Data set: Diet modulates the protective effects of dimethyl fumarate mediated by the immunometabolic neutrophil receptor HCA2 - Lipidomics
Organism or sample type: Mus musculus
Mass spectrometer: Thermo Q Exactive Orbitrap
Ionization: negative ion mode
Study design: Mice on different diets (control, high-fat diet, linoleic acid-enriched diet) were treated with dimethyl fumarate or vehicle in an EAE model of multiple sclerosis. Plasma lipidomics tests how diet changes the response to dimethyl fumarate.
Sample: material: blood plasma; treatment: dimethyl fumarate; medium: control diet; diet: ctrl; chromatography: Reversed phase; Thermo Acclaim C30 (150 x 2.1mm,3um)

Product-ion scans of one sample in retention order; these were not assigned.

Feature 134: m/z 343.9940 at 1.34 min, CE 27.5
* MZ 343.9948; h 762
* MZ 300.0055; h 1000
* MZ 274.3313; h 95
* MZ 256.0160; h 623
* MZ 245.9947; h 122
* MZ 232.0295; h 258
* MZ 227.9856; h 184
* MZ 164.0732; h 125
* MZ 158.9638; h 218
* MZ 154.0529; h 96
* MZ 104.9296; h 137
* MZ 103.9215; h 395
* MZ 91.9759; h 174
* MZ 82.9489; h 75
* MZ 51.0066; h 78

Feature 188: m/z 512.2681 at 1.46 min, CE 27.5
* MZ 512.2692; h 1000
* MZ 377.9005; h 16
* MZ 295.7721; h 16
* MZ 131.1012; h 15
* MZ 91.9769; h 48
* MZ 56.9211; h 50
* MZ 56.9185; h 17

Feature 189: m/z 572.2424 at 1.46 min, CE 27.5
* MZ 572.2445; h 261
* MZ 514.2846; h 1000
* MZ 91.9762; h 48

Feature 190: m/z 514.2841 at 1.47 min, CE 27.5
* MZ 514.2845; h 1000
* MZ 91.9757; h 6
* MZ 57.1451; h 51

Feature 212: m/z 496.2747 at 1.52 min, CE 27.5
* MZ 496.2734; h 1000
* MZ 422.7094; h 41
* MZ 395.8091; h 42
* MZ 374.0845; h 37
* MZ 284.2189; h 35
* MZ 271.2280; h 405
* MZ 221.2519; h 42
* MZ 126.0619; h 40
* MZ 91.9730; h 49
* MZ 58.8914; h 35

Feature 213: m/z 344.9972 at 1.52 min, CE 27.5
* MZ 344.9998; h 943
* MZ 306.1649; h 215
* MZ 301.0066; h 1000
* MZ 299.2009; h 442
* MZ 257.0174; h 628
* MZ 237.8184; h 188
* MZ 229.8995; h 187
* MZ 169.8378; h 193
* MZ 103.9213; h 185
* MZ 94.0616; h 232
* MZ 91.9767; h 298
* MZ 87.9422; h 185
* MZ 87.9258; h 185

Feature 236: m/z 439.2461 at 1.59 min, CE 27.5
* MZ 436.6167; h 1000
* MZ 392.0104; h 708
* MZ 356.5473; h 764
* MZ 226.6130; h 724
* MZ 220.4800; h 781
* MZ 210.6381; h 920
* MZ 169.2547; h 735
* MZ 160.2107; h 865
* MZ 91.9738; h 836
* MZ 66.1281; h 589
* MZ 57.7946; h 613

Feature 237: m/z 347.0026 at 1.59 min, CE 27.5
* MZ 347.0043; h 543
* MZ 328.9917; h 1000
* MZ 257.0082; h 693
* MZ 149.9068; h 183
* MZ 126.8951; h 177
* MZ 91.9738; h 227
* MZ 84.0145; h 174

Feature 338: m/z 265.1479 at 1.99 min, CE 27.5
* MZ 265.1480; h 1000
* MZ 96.9610; h 156

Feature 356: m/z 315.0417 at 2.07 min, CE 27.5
* MZ 315.0419; h 1000
* MZ 289.0620; h 35
* MZ 271.0519; h 112
* MZ 227.0619; h 19
* MZ 199.0322; h 16
* MZ 91.9762; h 17
* MZ 91.0158; h 12

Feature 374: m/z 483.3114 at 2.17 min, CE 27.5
* MZ 483.3119; h 1000
* MZ 144.8395; h 34
* MZ 91.9758; h 80
* MZ 81.9672; h 37
* MZ 56.9105; h 36

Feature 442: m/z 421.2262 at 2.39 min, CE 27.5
* MZ 421.2273; h 211
* MZ 80.9656; h 1000

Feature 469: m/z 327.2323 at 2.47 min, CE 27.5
* MZ 283.2425; h 879
* MZ 165.8123; h 346
* MZ 91.9785; h 747
* MZ 91.9732; h 1000
* MZ 75.0563; h 272

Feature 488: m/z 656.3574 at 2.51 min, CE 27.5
* MZ 610.1369; h 73
* MZ 474.6909; h 69
* MZ 472.8251; h 62
* MZ 327.2314; h 89
* MZ 310.2338; h 62
* MZ 296.0942; h 72
* MZ 283.1324; h 67
* MZ 112.9869; h 206
* MZ 91.9762; h 87
* MZ 89.0250; h 1000
* MZ 79.0238; h 56
* MZ 65.9764; h 50

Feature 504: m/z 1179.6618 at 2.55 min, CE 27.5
* MZ 1034.0453; h 817
* MZ 402.0774; h 648
* MZ 327.2341; h 890
* MZ 283.2429; h 645
* MZ 271.8152; h 601
* MZ 212.7525; h 528
* MZ 91.9754; h 1000
* MZ 89.9224; h 561
* MZ 82.0934; h 548

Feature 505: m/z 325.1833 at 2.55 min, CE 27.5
* MZ 325.1842; h 1000
* MZ 183.0120; h 22
* MZ 91.9747; h 5

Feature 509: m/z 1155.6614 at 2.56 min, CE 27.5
* MZ 890.1481; h 86
* MZ 552.3093; h 624
* MZ 528.3092; h 663
* MZ 392.1226; h 80
* MZ 327.2336; h 510
* MZ 303.2324; h 1000
* MZ 283.2437; h 201
* MZ 282.9451; h 89
* MZ 242.0817; h 105
* MZ 228.8158; h 65
* MZ 224.0698; h 278
* MZ 176.9485; h 66
* MZ 99.0521; h 68
* MZ 91.9734; h 212
* MZ 85.9470; h 66

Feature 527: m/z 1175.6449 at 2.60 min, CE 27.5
* MZ 714.0241; h 79
* MZ 554.7548; h 72
* MZ 528.3084; h 99
* MZ 504.3134; h 81
* MZ 482.0570; h 79
* MZ 303.2320; h 165
* MZ 112.9871; h 1000
* MZ 91.9787; h 138
* MZ 91.9726; h 180
* MZ 84.9964; h 62

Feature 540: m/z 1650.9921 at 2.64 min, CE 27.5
* MZ 907.6064; h 124
* MZ 528.3093; h 1000
* MZ 504.3087; h 662
* MZ 478.2743; h 114
* MZ 311.0858; h 97
* MZ 303.2332; h 782
* MZ 279.2329; h 659
* MZ 243.8591; h 95
* MZ 224.0698; h 125
* MZ 189.9984; h 90
* MZ 186.2300; h 78
* MZ 185.5861; h 97
* MZ 130.3936; h 62
* MZ 126.5710; h 55

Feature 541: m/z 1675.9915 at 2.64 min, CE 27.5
* MZ 528.3075; h 1000
* MZ 269.7333; h 729
* MZ 239.2233; h 643
* MZ 193.2128; h 642
* MZ 186.2063; h 564

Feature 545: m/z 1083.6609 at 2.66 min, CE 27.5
* MZ 504.3100; h 914
* MZ 279.2331; h 1000
* MZ 242.0805; h 29
* MZ 224.0700; h 81

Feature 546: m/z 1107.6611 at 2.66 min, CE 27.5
* MZ 528.3093; h 767
* MZ 504.3102; h 868
* MZ 303.2330; h 958
* MZ 279.2330; h 1000
* MZ 259.2431; h 60
* MZ 242.0799; h 59
* MZ 224.0699; h 212
* MZ 152.9972; h 22
* MZ 78.9596; h 28

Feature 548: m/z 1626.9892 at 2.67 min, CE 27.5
* MZ 626.8271; h 45
* MZ 568.4496; h 47
* MZ 528.3101; h 510
* MZ 504.3098; h 1000
* MZ 441.6008; h 46
* MZ 335.3873; h 34
* MZ 322.8703; h 39
* MZ 303.2331; h 406
* MZ 279.2332; h 793
* MZ 224.0704; h 91
* MZ 193.8003; h 35
* MZ 185.2270; h 32
* MZ 175.0426; h 31
* MZ 133.1770; h 25

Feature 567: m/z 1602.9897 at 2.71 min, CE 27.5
* MZ 1595.7506; h 23
* MZ 874.0939; h 25
* MZ 504.3102; h 1000
* MZ 279.2332; h 779
* MZ 279.2022; h 33
* MZ 224.0700; h 60

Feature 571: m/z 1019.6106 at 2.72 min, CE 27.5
* MZ 824.5242; h 63
* MZ 500.2786; h 337
* MZ 476.2790; h 75
* MZ 451.3072; h 75
* MZ 336.2731; h 62
* MZ 303.2331; h 1000
* MZ 279.2327; h 307
* MZ 196.0390; h 108
* MZ 134.1712; h 57
* MZ 91.9785; h 74
* MZ 91.9729; h 83

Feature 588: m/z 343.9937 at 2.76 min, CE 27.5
* MZ 343.9949; h 584
* MZ 300.0051; h 1000
* MZ 299.3052; h 55
* MZ 274.0234; h 68
* MZ 266.1108; h 68
* MZ 256.0150; h 469
* MZ 245.9953; h 122
* MZ 231.0506; h 61
* MZ 227.9844; h 174
* MZ 225.0938; h 57
* MZ 212.0257; h 67
* MZ 179.2052; h 56
* MZ 158.9636; h 129
* MZ 158.0571; h 65
* MZ 130.9267; h 56
* MZ 104.9293; h 95
* MZ 103.9217; h 120
* MZ 91.9738; h 106

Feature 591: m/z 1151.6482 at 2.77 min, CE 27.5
* MZ 948.0696; h 63
* MZ 868.8048; h 62
* MZ 504.3104; h 230
* MZ 388.8419; h 64
* MZ 334.0824; h 66
* MZ 279.2335; h 229
* MZ 215.1721; h 65
* MZ 126.9705; h 61
* MZ 112.9872; h 1000
* MZ 91.9765; h 146

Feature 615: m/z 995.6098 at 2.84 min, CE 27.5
* MZ 527.2867; h 408
* MZ 355.2099; h 298
* MZ 303.2333; h 328
* MZ 279.2339; h 909
* MZ 246.1124; h 332
* MZ 245.7521; h 354
* MZ 243.1131; h 341
* MZ 91.9763; h 1000

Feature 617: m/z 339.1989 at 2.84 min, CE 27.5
* MZ 339.2000; h 1000
* MZ 315.3426; h 20
* MZ 93.0362; h 18
* MZ 91.9738; h 27

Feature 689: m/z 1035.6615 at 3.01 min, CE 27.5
* MZ 480.3099; h 769
* MZ 255.2333; h 1000
* MZ 242.0807; h 22
* MZ 224.0696; h 44
* MZ 91.9762; h 43
